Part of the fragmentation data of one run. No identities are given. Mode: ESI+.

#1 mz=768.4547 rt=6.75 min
> 25 %: 244.1447, 215.1519, 229.1686, 340.1834, 70.0693, 226.1334, 211.1578, 245.1408, 116.0783, 263.1550, 183.1598, 230.1276, 473.3066, 326.2286

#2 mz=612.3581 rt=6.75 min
> 25 %: 245.1287, 298.2307, 344.2028, 199.1566, 70.0691, 171.1593, 227.1160, 342.2027 | 5–25 %: 199.1200, 72.0850, 230.1274, 116.0771, 86.1014, 229.1321

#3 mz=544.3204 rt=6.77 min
> 25 %: 116.0777, 155.0909, 127.0941, 70.0691, 110.0778 | 5–25 %: 229.1684, 183.1612, 348.2250, 120.0879, 211.1574, 86.1020, 251.1656, 302.1691, 223.1694

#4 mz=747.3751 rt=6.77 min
> 25 %: 233.1424, 376.2094, 70.0690, 261.1396, 632.3450 | 5–25 %: 86.1014, 279.1522, 116.0773, 633.3506, 211.1576, 183.1595, 234.1455, 261.0229, 136.0835

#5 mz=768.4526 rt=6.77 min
> 25 %: 244.1443, 340.1833, 211.1573, 226.1319, 229.1688, 215.1522, 70.0691, 183.1610, 116.0780, 453.2727, 263.1543, 245.1301, 766.4664, 277.0195

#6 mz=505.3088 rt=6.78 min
> 25 %: 229.1689, 70.0691 | 5–25 %: 244.1445, 171.1600, 245.1439, 199.1568, 342.2033, 86.1015, 406.2648, 230.1715, 120.0888, 217.1461, 72.0848, 183.1591

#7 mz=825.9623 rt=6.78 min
> 25 %: 344.2020, 725.4637, 229.1682, 230.1279, 227.1172 | 5–25 %: 726.4697, 70.0695, 345.2061, 331.1816, 583.3603, 626.3898, 296.2152, 199.1191, 244.1450

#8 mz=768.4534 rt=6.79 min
> 25 %: 211.1567, 229.1686, 226.1329, 70.0691, 244.1439, 340.1828, 263.1540, 215.1523, 116.0776, 230.1271, 326.2273, 245.1419, 173.1387, 183.1605

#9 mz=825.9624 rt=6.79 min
> 25 %: 344.2034, 725.4625, 229.1682, 227.1170, 230.1276 | 5–25 %: 583.3591, 726.4634, 296.2153, 70.0690, 345.2046, 331.1815, 199.1199, 244.1445, 229.1312

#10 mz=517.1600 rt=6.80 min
> 25 %: 317.0720, 181.0970 | 5–25 %: 229.1689, 70.0694, 318.0747, 110.0780, 302.0476, 116.0778, 232.1120, 254.0565, 211.1566, 182.1000, 245.1333, 319.0700

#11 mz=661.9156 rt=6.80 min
> 25 %: 244.1442, 245.1300 | 5–25 %: 70.0694, 344.2028, 147.0853, 227.1170, 229.1689, 86.1016, 251.1665, 211.1571, 296.2162, 197.1402, 169.1443, 395.2892

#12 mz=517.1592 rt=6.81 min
> 25 %: 317.0725, 181.0971 | 5–25 %: 318.0754, 70.0692, 302.0484, 254.0566, 232.1112, 229.1686, 110.0778, 182.1006, 116.0776, 319.0705 | ≤ 5 %: 211.1574, 86.1016

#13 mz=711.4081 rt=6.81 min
> 25 %: 344.2027, 227.1166, 70.0690, 496.3434 | 5–25 %: 86.1017, 230.1279, 199.1199, 244.1456, 711.4034, 229.1688, 428.2414, 583.3583, 397.2693, 298.1932

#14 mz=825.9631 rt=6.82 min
> 25 %: 344.2028, 725.4627, 227.1160, 230.1281, 229.1683 | 5–25 %: 583.3582, 331.1810, 726.4645, 345.2061, 70.0690, 296.2149, 245.1317, 197.1395, 395.2899

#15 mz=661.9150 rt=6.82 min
> 25 %: 244.1441, 344.2023 | 5–25 %: 245.1308, 70.0691, 147.0854, 227.1170, 229.1687, 395.2892, 197.1405, 251.1656, 296.2149, 86.1018, 211.1570, 183.1603

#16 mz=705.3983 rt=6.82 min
> 25 %: 230.1274 | 5–25 %: 229.1689, 70.0691, 231.1297, 244.1449, 530.3297, 183.1599, 310.2320, 337.2429, 213.1009, 211.1570, 365.2401, 86.1015, 245.1441

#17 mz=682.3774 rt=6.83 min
> 25 %: 244.1441 | 5–25 %: 70.0692, 245.1464, 147.0852, 226.1681, 116.0776, 229.1688, 217.1469, 227.1168, 440.2770 | ≤ 5 %: 561.3729, 230.1267, 340.1528, 130.0576

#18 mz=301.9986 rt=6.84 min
> 25 %: 256.0077, 240.9830 | 5–25 %: 257.0105, 222.0178, 212.0328, 258.0036, 210.0168, 208.0015, 284.0042, 84.0862, 241.9852, 209.0093, 180.0041 | ≤ 5 %: 239.9758

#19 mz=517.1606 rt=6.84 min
> 25 %: 317.0717, 181.0967 | 5–25 %: 318.0740, 70.0691, 229.1684, 302.0474, 232.1106, 254.0567, 319.0682, 110.0778, 116.0775, 182.0996, 120.0877 | ≤ 5 %: 245.1287

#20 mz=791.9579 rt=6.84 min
> 25 %: 211.1567, 326.2279, 183.1605, 116.0778, 229.1695, 244.1438, 70.0694, 171.1606, 692.9277, 473.7706, 530.3171, 245.1285, 635.3915, 635.8922

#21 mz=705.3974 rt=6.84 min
> 25 %: 230.1277, 229.1687 | 5–25 %: 70.0692, 244.1438, 231.1310, 530.3292, 183.1610, 310.2328, 337.2447, 230.1716, 155.0916, 213.1015, 245.1449, 211.1564

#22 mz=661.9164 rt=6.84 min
> 25 %: 244.1448, 344.2026, 70.0691, 227.1163 | 5–25 %: 245.1447, 86.1012, 296.2151, 147.0848, 395.2897, 199.1196, 197.1404, 169.1435, 229.1677, 251.1662

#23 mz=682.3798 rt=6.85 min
> 25 %: 244.1441 | 5–25 %: 70.0691, 147.0859, 245.1465, 116.0773, 226.1696, 229.1686, 217.1470, 230.1272, 86.1019, 233.1098 | ≤ 5 %: 227.1165, 440.2749, 561.3722

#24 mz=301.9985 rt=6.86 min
> 25 %: 256.0073, 240.9828 | 5–25 %: 257.0101, 212.0329, 222.0179, 258.0039, 208.0013, 210.0167, 241.9852, 239.9748, 209.0086, 180.0048, 284.0042 | ≤ 5 %: 242.9796

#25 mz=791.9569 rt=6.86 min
> 25 %: 211.1571, 326.2278, 183.1599, 229.1692, 116.0776, 171.1598, 530.3155, 473.7719, 692.9285 | 5–25 %: 70.0688, 635.3909, 530.8196, 693.4284, 245.1315

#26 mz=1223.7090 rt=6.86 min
> 25 %: 926.5543, 583.3590, 927.5575, 880.5806, 342.2016, 455.2917, 881.5851 | 5–25 %: 472.2691, 584.3627, 344.2027, 752.5174, 1221.7614, 682.4350, 928.5579

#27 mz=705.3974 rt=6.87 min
> 25 %: 230.1272, 229.1685, 70.0690 | 5–25 %: 530.3306, 231.1308, 155.0906, 244.1437, 183.1594, 116.0776, 531.3335, 86.1024, 337.2430, 230.1715, 211.1567

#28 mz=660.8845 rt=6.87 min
> 25 %: 344.2029, 244.1440, 227.1167, 70.0691, 296.2146, 245.1309, 197.1401, 395.2892 | 5–25 %: 229.1677, 199.1196, 86.1017, 345.2058, 169.1431, 229.1322

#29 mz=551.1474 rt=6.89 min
> 25 %: 291.1628, 261.0230, 199.0366 | 5–25 %: 227.0332, 292.1659, 212.0090, 245.9986, 123.0738 | ≤ 5 %: 262.0259, 213.0152, 230.1289, 263.0198, 214.0243, 200.0397

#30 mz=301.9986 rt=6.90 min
> 25 %: 256.0072, 240.9829 | 5–25 %: 257.0101, 212.0327, 258.0041, 222.0176, 210.0167, 208.0012, 241.9855, 209.0079, 180.0048 | ≤ 5 %: 284.0041, 239.9749, 242.9785

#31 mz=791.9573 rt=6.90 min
> 25 %: 211.1572, 326.2277, 183.1605, 116.0777, 530.3170, 171.1592, 473.7714, 635.3928, 229.1682, 692.9264, 70.0691, 199.1566 | 5–25 %: 635.8942, 530.8184

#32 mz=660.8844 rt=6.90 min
> 25 %: 344.2024, 227.1163, 70.0692, 296.2148, 395.2894, 197.1401, 244.1436 | 5–25 %: 245.1297, 229.1681, 199.1193, 86.1011, 345.2053, 342.2012, 169.1427

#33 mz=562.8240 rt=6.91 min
> 25 %: 344.2028, 70.0691, 229.1687, 199.1561, 463.7796, 118.0933, 72.0847, 171.1597, 199.1195, 245.1402, 227.1157 | 5–25 %: 455.2939, 342.2015, 84.0492

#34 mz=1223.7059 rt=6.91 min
> 25 %: 926.5544, 583.3601, 880.5826, 927.5590, 455.2930, 344.2025, 881.5862, 342.2015 | 5–25 %: 752.5157, 472.2687, 584.3655, 395.2897, 1221.7656, 928.5599

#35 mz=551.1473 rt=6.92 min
> 25 %: 291.1628, 261.0232, 199.0366 | 5–25 %: 227.0332, 292.1660, 212.0089, 245.9987, 123.0737 | ≤ 5 %: 230.1284, 262.0260, 213.0159, 214.0243, 263.0191, 549.1625

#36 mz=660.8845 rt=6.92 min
> 25 %: 344.2026, 227.1161, 296.2152, 395.2894, 197.1400, 70.0691 | 5–25 %: 245.1306, 199.1200, 229.1684, 345.2055, 86.1014, 244.1435, 229.1321, 342.2029

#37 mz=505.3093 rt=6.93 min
> 25 %: 229.1687, 70.0692 | 5–25 %: 86.1016, 171.1590, 120.0878, 110.0776, 261.0227, 72.0852, 199.1554, 245.1452, 230.1713, 183.1603, 406.2637, 342.2020

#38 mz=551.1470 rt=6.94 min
> 25 %: 291.1625, 261.0226, 199.0364 | 5–25 %: 227.0329, 292.1661, 212.0087, 245.9984, 230.1281, 123.0739, 549.1626, 262.0255, 70.0694 | ≤ 5 %: 213.0155, 229.1679

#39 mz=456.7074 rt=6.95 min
> 25 %: 261.0229, 244.1438 | 5–25 %: 199.0364, 70.0690, 227.0333, 147.0852, 263.0196, 212.0087, 262.0263, 169.1438, 440.2769, 245.9988, 213.1729, 245.1472

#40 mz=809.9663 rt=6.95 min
> 25 %: 360.2135, 809.9702 | 5–25 %: 361.2168, 229.1687, 263.1552, 215.1516, 70.0692, 383.2511, 244.1445, 326.2260, 807.5139 | ≤ 5 %: 200.1517, 808.0137, 245.1284

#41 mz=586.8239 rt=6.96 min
> 25 %: 245.1288, 70.0691, 392.2050, 120.0881, 166.0957, 171.1595, 487.7817, 199.1560, 199.1201, 72.0848, 342.2018 | 5–25 %: 227.1165, 217.1466, 488.2809

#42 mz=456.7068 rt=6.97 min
> 25 %: 261.0227, 244.1437 | 5–25 %: 199.0362, 227.0330, 70.0692, 147.0851, 262.0253, 263.0190, 212.0085, 169.1435, 245.9989, 440.2758, 213.1727, 185.1760

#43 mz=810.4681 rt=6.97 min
> 25 %: 360.2134, 810.4702 | 5–25 %: 361.2163, 263.1547, 229.1678, 215.1518, 383.2523, 70.0691 | ≤ 5 %: 217.1461, 326.2263, 264.1572, 286.1932, 459.2891, 245.1423

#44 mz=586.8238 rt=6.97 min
> 25 %: 245.1287, 392.2056, 70.0688, 120.0878, 166.0959, 171.1592, 199.1557, 227.1162, 487.7820, 72.0851, 199.1195, 455.2924, 342.2018 | 5–25 %: 583.3593

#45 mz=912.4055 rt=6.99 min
> 25 %: 244.1442, 261.0239, 310.2329 | 5–25 %: 245.1482, 440.2797, 197.1412, 169.1446, 213.1737, 262.0267, 147.0857, 70.0693, 227.0343, 263.0201, 409.3082

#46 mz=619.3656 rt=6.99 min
> 25 %: 245.1281, 70.0693, 229.1689, 617.3944, 86.1017, 457.2930, 227.1164, 132.1100, 199.1566, 72.0846 | 5–25 %: 583.3580, 553.8486, 231.1834, 213.1723

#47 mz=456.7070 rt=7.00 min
> 25 %: 261.0230, 244.1437, 199.0367 | 5–25 %: 227.0331, 70.0691, 147.0852, 262.0254, 263.0194, 169.1434, 212.0088, 440.2759, 245.9987, 185.1760, 245.1463

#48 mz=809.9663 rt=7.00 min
> 25 %: 360.2134 | 5–25 %: 361.2167, 263.1549, 809.9695, 229.1681, 215.1521, 383.2517, 70.0692 | ≤ 5 %: 200.1513, 459.2891, 264.1577, 230.1723, 244.1445, 362.2202

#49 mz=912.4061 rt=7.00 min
> 25 %: 244.1437, 261.0226 | 5–25 %: 310.2315, 245.1469, 197.1401, 169.1435, 213.1725, 440.2767, 147.0850 | ≤ 5 %: 262.0259, 70.0692, 263.0188, 227.0336, 185.1757

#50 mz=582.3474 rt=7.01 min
> 25 %: 244.1437 | 5–25 %: 70.0692, 147.0851, 229.1682, 245.1464, 211.1567, 553.3675, 155.0907, 183.1601, 310.2319, 227.1161, 440.2775 | ≤ 5 %: 127.0938, 136.0835

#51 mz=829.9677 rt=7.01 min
> 25 %: 244.1436, 827.0093, 344.2025, 827.5115, 726.4648, 245.1432 | 5–25 %: 227.1160, 230.1276, 725.4639, 345.2055, 229.1679, 828.0121, 211.1571, 70.0690

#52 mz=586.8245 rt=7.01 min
> 25 %: 245.1284, 70.0691, 120.0875 | 5–25 %: 247.1588, 219.1628, 229.1688, 392.2057, 86.1018, 346.2330, 246.1319, 342.2026, 166.0967, 84.0496, 72.0855

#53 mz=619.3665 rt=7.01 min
> 25 %: 245.1282, 457.2932, 70.0690, 72.0850, 132.1101, 227.1159, 229.1681, 171.1593, 86.1016, 231.1842, 583.3582, 553.8495, 342.2013, 199.1557

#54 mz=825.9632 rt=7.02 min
> 25 %: 344.2030, 725.4637, 227.1167 | 5–25 %: 583.3596, 230.1277, 726.4666, 331.1822, 296.2152, 345.2061, 395.2900, 626.3893, 199.1201, 455.2937, 229.1324

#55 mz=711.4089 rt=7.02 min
> 25 %: 344.2023, 227.1162, 496.3433 | 5–25 %: 199.1196, 345.2058, 397.2694, 70.0690, 298.1941, 229.1319, 86.1014, 342.2020, 497.3465, 230.1286, 583.3615

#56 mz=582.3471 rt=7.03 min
> 25 %: 244.1437 | 5–25 %: 70.0691, 229.1683, 147.0850, 245.1463, 211.1568, 553.3679, 155.0908, 183.1607, 310.2315, 127.0941 | ≤ 5 %: 136.0836, 227.1166, 440.2769

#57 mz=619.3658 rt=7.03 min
> 25 %: 245.1295, 457.2932, 70.0691, 132.1097, 227.1163, 72.0849, 171.1598, 199.1558, 583.3588, 86.1014, 231.1844, 553.8489, 229.1687, 455.2901

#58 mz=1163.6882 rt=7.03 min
> 25 %: 244.1438, 440.2768, 724.4835, 920.6146 | 5–25 %: 611.3918, 310.2307, 553.3687, 725.4858, 423.3229, 512.3173, 245.1457, 441.2807, 696.4874, 921.6197

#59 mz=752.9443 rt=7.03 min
> 25 %: 360.2134, 263.1548 | 5–25 %: 230.1278, 361.2166, 229.1689, 70.0692, 244.1442, 215.1514, 183.1621, 211.1568, 86.1012, 344.2020, 116.0781, 245.1313

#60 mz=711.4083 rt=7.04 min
> 25 %: 344.2022, 227.1163, 496.3426 | 5–25 %: 199.1197, 345.2057, 397.2679, 298.1941, 70.0692, 229.1319, 86.1015, 583.3589, 497.3454, 342.2025, 455.2930

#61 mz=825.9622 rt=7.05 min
> 25 %: 344.2025, 725.4628, 227.1161, 583.3586 | 5–25 %: 726.4659, 230.1279, 296.2148, 331.1811, 345.2055, 626.3890, 395.2899, 584.3611, 707.4514, 199.1196

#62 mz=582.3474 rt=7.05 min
> 25 %: 244.1439, 229.1687 | 5–25 %: 70.0692, 147.0849, 245.1459, 211.1566, 136.0842, 553.3672, 183.1603, 155.0910, 110.0777, 310.2315, 227.1172, 127.0944

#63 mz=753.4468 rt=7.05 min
> 25 %: 360.2137, 263.1548 | 5–25 %: 230.1270, 361.2161, 70.0692, 229.1678, 211.1575, 344.2028, 215.1513, 72.0851, 197.1407, 116.0775, 86.1014, 264.1586

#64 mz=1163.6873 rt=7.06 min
> 25 %: 244.1437, 440.2772, 724.4811, 310.2318 | 5–25 %: 245.1451, 725.4859, 553.3668, 920.6132, 423.3224, 611.3918, 229.1689, 921.6176, 696.4866, 302.1697

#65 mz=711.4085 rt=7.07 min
> 25 %: 344.2023, 227.1163, 496.3429 | 5–25 %: 199.1198, 397.2687, 345.2054, 298.1946, 229.1322, 70.0692, 497.3459, 583.3593, 86.1015, 342.2019, 455.2926

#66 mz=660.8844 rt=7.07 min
> 25 %: 344.2022, 395.2889, 227.1161, 296.2145 | 5–25 %: 197.1402, 199.1195, 70.0691, 345.2050, 229.1322, 342.2016, 455.2925, 583.3599, 169.1434, 86.1014

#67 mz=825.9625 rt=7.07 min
> 25 %: 344.2023, 725.4621, 227.1162 | 5–25 %: 583.3595, 230.1276, 726.4655, 331.1812, 296.2148, 345.2056, 395.2898, 626.3865, 199.1194, 229.1321, 707.4520

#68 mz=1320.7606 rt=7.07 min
> 25 %: 926.5530, 927.5574, 977.6405, 583.3599 | 5–25 %: 978.6432, 849.5734, 492.3482, 395.2898, 296.2152, 928.5586, 455.2924, 1025.6296, 584.3616, 979.6441

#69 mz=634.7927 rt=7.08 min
> 25 %: 230.1269 | 5–25 %: 261.0232, 70.0691, 231.1310, 226.1330, 213.0999 | ≤ 5 %: 567.3486, 166.0961, 86.1013, 72.0844, 133.0681, 468.2741, 101.0767, 339.2234

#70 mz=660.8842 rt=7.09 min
> 25 %: 344.2025, 227.1163, 395.2889, 296.2148 | 5–25 %: 197.1402, 199.1196, 70.0692, 345.2056, 229.1322, 342.2021, 169.1439, 86.1015, 455.2928, 583.3599

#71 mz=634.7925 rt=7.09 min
> 25 %: 230.1272 | 5–25 %: 261.0225, 70.0694, 231.1297, 213.1000, 226.1327 | ≤ 5 %: 567.3475, 72.0849, 468.2720, 86.1013, 325.2071, 339.2230, 166.0964, 133.0681

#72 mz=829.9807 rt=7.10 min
> 25 %: 244.1435 | 5–25 %: 827.0101, 245.1452, 344.2029, 827.5103, 227.1166, 440.2773, 70.0693, 725.4613, 147.0851, 229.1689 | ≤ 5 %: 230.1271, 345.2054, 583.3583

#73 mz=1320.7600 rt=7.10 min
> 25 %: 926.5527, 927.5554, 977.6381, 583.3580 | 5–25 %: 395.2892, 978.6406, 492.3475, 928.5549, 296.2154, 1318.7621, 455.2933, 229.1683, 849.5745, 527.3138

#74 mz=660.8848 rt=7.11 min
> 25 %: 344.2023, 227.1159, 296.2142, 395.2880, 197.1402, 199.1195 | 5–25 %: 70.0691, 229.1317, 345.2050, 169.1434, 86.1014, 342.2021, 455.2928, 583.3593

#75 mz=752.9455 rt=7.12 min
> 25 %: 360.2137, 263.1549 | 5–25 %: 361.2178, 229.1682, 70.0690, 230.1274, 244.1428 | ≤ 5 %: 211.1561, 116.0773, 264.1589, 459.2886, 215.1521, 86.1013, 195.1248

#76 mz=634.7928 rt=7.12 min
> 25 %: 230.1271 | 5–25 %: 261.0228, 231.1302, 70.0692, 213.0998, 226.1321 | ≤ 5 %: 567.3478, 468.2740, 339.2230, 72.0848, 133.0691, 166.0963, 325.2080, 86.1014

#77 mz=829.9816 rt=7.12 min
> 25 %: 244.1439 | 5–25 %: 245.1447, 344.2030, 827.0090, 440.2760, 827.5104, 70.0692, 147.0853, 229.1683, 511.2871, 227.1170, 255.1282, 230.1273, 326.2263

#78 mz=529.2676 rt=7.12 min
> 25 %: 227.1315, 255.1279, 283.1244, 229.1681 | 5–25 %: 380.1838, 70.0691, 130.0726, 228.1346, 256.1313, 284.1280, 511.2864 | ≤ 5 %: 381.1867, 127.0944, 493.2738

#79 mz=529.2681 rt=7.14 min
> 25 %: 227.1314, 255.1279, 283.1245 | 5–25 %: 229.1676, 380.1833, 70.0692, 130.0728, 228.1350, 256.1317, 284.1279 | ≤ 5 %: 511.2852, 381.1863, 127.0936, 230.1720

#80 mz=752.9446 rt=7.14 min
> 25 %: 360.2127, 263.1542 | 5–25 %: 361.2163, 229.1684, 70.0692, 261.0242 | ≤ 5 %: 244.1448, 211.1579, 215.1518, 183.1593, 116.0772, 230.1281, 72.0855, 459.2878

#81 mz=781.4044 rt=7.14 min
> 25 %: 245.1280, 229.1686 | 5–25 %: 136.0839, 250.1272, 70.0693, 244.1441, 246.1333, 120.0877, 227.1176, 326.2267, 779.4603, 408.2018, 230.1266 | ≤ 5 %: 583.3589

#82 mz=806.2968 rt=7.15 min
> 25 %: 229.1682, 360.2133, 277.0186, 263.1547 | 5–25 %: 155.0906, 70.0693, 361.2168, 230.1718, 120.0885, 302.1683, 200.1514, 243.9825 | ≤ 5 %: 264.1574, 127.0940

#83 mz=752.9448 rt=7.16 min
> 25 %: 360.2131, 263.1544 | 5–25 %: 361.2158, 229.1681, 261.0231, 70.0694, 279.1502, 211.1570 | ≤ 5 %: 244.1438, 751.3311, 230.1261, 459.2876, 197.1388, 362.2205

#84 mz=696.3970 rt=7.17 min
> 25 %: 215.1514, 245.1275, 70.0692, 86.1015, 229.1682 | 5–25 %: 565.4055, 261.0225, 211.1569, 230.1271, 244.1432, 426.7693, 216.1549, 326.2264, 199.1559

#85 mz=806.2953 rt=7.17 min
> 25 %: 229.1682, 360.2130, 277.0186, 263.1550 | 5–25 %: 155.0906, 361.2163, 70.0690, 230.1710, 302.1684, 243.9818, 127.0941, 200.1517, 120.0884 | ≤ 5 %: 278.0219

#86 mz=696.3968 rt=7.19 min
> 25 %: 215.1519, 245.1275, 70.0687, 86.1014 | 5–25 %: 229.1684, 216.1546, 199.1560, 426.7709, 583.3596, 230.1273, 261.0229, 211.1563, 326.2268, 455.2925

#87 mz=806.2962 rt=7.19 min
> 25 %: 229.1683, 360.2132, 277.0186, 263.1550 | 5–25 %: 155.0904, 70.0692, 361.2165, 230.1711, 302.1673, 127.0941, 243.9827, 261.0224, 120.0877, 183.1592

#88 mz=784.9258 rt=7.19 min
> 25 %: 229.1680 | 5–25 %: 70.0687, 245.1283, 230.1275, 230.1720, 473.3032, 360.2154, 244.1434, 781.5056 | ≤ 5 %: 211.1574, 263.1551, 583.3564, 104.0594, 227.1163

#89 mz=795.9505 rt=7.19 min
> 25 %: 215.1516, 229.1679 | 5–25 %: 70.0692, 245.1273, 244.1445, 230.1268, 739.4542, 316.2052, 216.1541, 211.1568, 302.1684, 261.0226, 183.1608, 155.0908

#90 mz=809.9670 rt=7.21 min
> 25 %: 360.2131 | 5–25 %: 263.1547, 361.2162, 229.1683, 286.1931 | ≤ 5 %: 459.2868, 200.1515, 70.0693, 261.0226, 264.1577, 808.3489, 362.2194, 228.1482, 638.3888

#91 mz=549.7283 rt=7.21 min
> 25 %: 230.1271 | 5–25 %: 70.0690, 261.0226, 231.1303, 337.2436, 183.1604, 155.0903, 245.1421, 229.1686, 217.1462, 213.0995 | ≤ 5 %: 252.1489, 227.0325, 199.0363

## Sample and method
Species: Burkholderia
Mass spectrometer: impact
Preparation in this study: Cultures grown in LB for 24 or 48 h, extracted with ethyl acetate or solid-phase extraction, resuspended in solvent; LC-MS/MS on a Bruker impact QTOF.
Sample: strain: Burkholderia cenocepacia J2315; medium: LB; extract: solid-phase extraction; genotype: wild type
Dataset: Burkholderia trimethoprim LB
